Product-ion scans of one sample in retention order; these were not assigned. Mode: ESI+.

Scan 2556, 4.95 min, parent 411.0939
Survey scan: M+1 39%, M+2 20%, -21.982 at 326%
"M/Z","relative abundance"
"92.1610","100"
"143.4540","83"
"353.2000","80"
"352.2743","80"
"70.2704","67"
"56.4000","67"
"64.5416","66"
"71.2501","64"
"60.2817","61"
"51.2121","58"
"58.5769","57"
"59.7367","57"
"59.8326","54"
"60.0461","53"

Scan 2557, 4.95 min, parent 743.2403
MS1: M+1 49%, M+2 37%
"M/Z","relative abundance"
"486.3599","100"
"218.0105","92"
"192.8369","90"
"72.8780","86"
"144.0680","83"
"195.2353","82"
"76.8862","75"
"57.0474","73"

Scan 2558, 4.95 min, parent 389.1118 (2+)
"M/Z","relative abundance"
"223.0638","100"
"271.0002","67"
"274.1773","63"
"236.1403","60"
"167.5093","60"
"70.6612","54"
"86.7050","52"
"404.0778","51"
"64.6055","46"
"51.1746","44"
"57.2067","42"

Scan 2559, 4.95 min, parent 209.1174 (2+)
"M/Z","relative abundance"
"167.0555","100"
"135.0806","47"
"149.0237","20"
"149.0453","11"
"169.0348","6"
"107.0497","4"
"53.8362","3"
"112.7778","3"
"95.0493","3"
"92.9304","3"
"101.9431","3"
"81.0084","3"
"182.8164","3"
"50.4393","2"
"79.0262","2"

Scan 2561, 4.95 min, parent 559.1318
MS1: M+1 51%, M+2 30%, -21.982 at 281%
"M/Z","relative abundance"
"78.3278","100"
"143.2536","100"
"163.4798","99"
"225.7685","94"
"194.4320","93"
"55.4008","85"
"60.4399","81"

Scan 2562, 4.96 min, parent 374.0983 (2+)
"M/Z","relative abundance"
"91.0580","100"
"287.0067","36"
"259.6606","35"
"110.7703","34"
"93.0551","33"
"338.3789","32"
"244.7202","31"
"193.1319","31"
"255.4397","31"
"335.2841","30"
"81.5975","29"
"73.9293","28"
"86.6852","25"
"55.9437","22"

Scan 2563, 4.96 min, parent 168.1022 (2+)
"M/Z","relative abundance"
"168.1013","100"
"109.0652","81"
"126.0914","65"
"151.0753","18"
"86.0971","13"
"125.1076","12"
"98.0966","9"
"179.5498","7"
"82.7202","6"
"53.7022","6"
"58.6228","5"

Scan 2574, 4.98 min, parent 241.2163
"M/Z","relative abundance"
"225.0424","100"
"116.9864","76"
"134.9969","75"
"176.9830","64"
"98.9760","55"
"158.0126","29"
"158.9728","27"
"223.0639","22"
"174.0523","17"
"140.0016","16"
"163.0528","15"

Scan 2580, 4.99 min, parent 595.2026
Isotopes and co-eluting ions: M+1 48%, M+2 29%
"M/Z","relative abundance"
"59.0611","100"
"100.1184","32"
"92.8956","32"
"163.1833","31"

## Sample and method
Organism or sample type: Homo sapiens
Mass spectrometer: Thermo Scientific Q Exactive Orbitrap
Material: cerebrospinal fluid
Clinical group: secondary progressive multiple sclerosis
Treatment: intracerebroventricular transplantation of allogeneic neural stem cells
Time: run-in start (before transplantation)
Method: lipidomics positive mode
Sample: time group: START
Dataset: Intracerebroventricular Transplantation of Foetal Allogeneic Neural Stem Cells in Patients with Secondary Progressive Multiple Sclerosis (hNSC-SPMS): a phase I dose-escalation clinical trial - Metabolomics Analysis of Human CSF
